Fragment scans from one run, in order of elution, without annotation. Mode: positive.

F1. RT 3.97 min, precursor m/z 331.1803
# Product m/z|INTENSITY
145.0424|99
171.0601|148
203.0889|978
204.0922|116
215.0899|135
268.0591|131
313.0599|353
314.0660|130
329.0917|1000
331.1798|241

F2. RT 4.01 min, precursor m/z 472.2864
# Product m/z|INTENSITY
144.0429|69
160.0388|153
161.0847|50
162.0544|70
178.0514|1000
179.0545|66
296.1387|49
314.1490|53
454.2769|51
472.2851|174

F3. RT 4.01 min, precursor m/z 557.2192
# Product m/z|INTENSITY
201.1096|471
227.0910|597
229.1057|553
281.0880|655
367.1274|482
415.2208|634
433.2311|702
443.2149|655
461.2262|692
557.2176|1000

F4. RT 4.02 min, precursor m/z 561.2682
# Product m/z|INTENSITY
173.0759|919
175.0920|769
199.0936|495
201.1097|525
227.0911|526
415.2215|974
433.2321|874
443.2164|935
461.2282|1000
479.2376|812

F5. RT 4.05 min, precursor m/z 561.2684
# Product m/z|INTENSITY
173.0760|702
175.0920|1000
191.0879|403
201.0730|341
415.2212|532
433.2319|522
443.2170|631
461.2278|673
479.2386|561
507.2350|419

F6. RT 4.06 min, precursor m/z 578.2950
# Product m/z|INTENSITY
131.0251|439
175.0919|278
287.0432|1000
288.0466|161
415.2211|165
433.2325|189
443.2166|276
461.2293|298
479.2392|254
507.2342|225

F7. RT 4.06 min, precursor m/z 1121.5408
# Product m/z|INTENSITY
461.2275|414
479.2390|547
489.2257|333
507.2358|1000
508.2372|302
525.2466|699
542.2476|278
560.2585|699
561.2647|253
583.2522|468

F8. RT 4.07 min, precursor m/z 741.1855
# Product m/z|INTENSITY
119.0240|54
147.0216|1000
148.0249|104
165.0336|45
287.0430|234
288.0466|38

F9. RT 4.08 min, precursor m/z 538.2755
# Product m/z|INTENSITY
88.0099|159
95.0574|99
98.9564|130
173.0008|281
184.0540|431
243.1958|232
261.2075|305
335.2483|1000
336.2520|247
348.2437|155

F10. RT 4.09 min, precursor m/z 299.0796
# Product m/z|INTENSITY
119.0234|28
145.0061|7
147.0215|62
179.0139|21
181.0300|165
182.0336|11
271.0833|7
284.0547|13
297.0659|32
299.0799|1000

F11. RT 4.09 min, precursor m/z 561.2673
# Product m/z|INTENSITY
173.0760|858
175.0914|1000
191.0880|542
415.2220|599
433.2321|536
443.2169|754
455.2133|509
461.2269|812
479.2401|534
507.2340|572

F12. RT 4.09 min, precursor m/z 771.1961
# Product m/z|INTENSITY
119.0249|43
147.0215|1000
148.0247|108
165.0350|40
317.0553|270
318.0585|49
769.4274|23

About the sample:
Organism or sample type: Cortinarius flexipes
Acquired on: impact HD
Extract: methanol
Setting: wild collected, mushroom festival, rural
Material: mushroom fruiting body tissue
Data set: Mount Pisgah Mushrooms 2019 Samples
Keywords: Mushrooms, Mount Pisgah
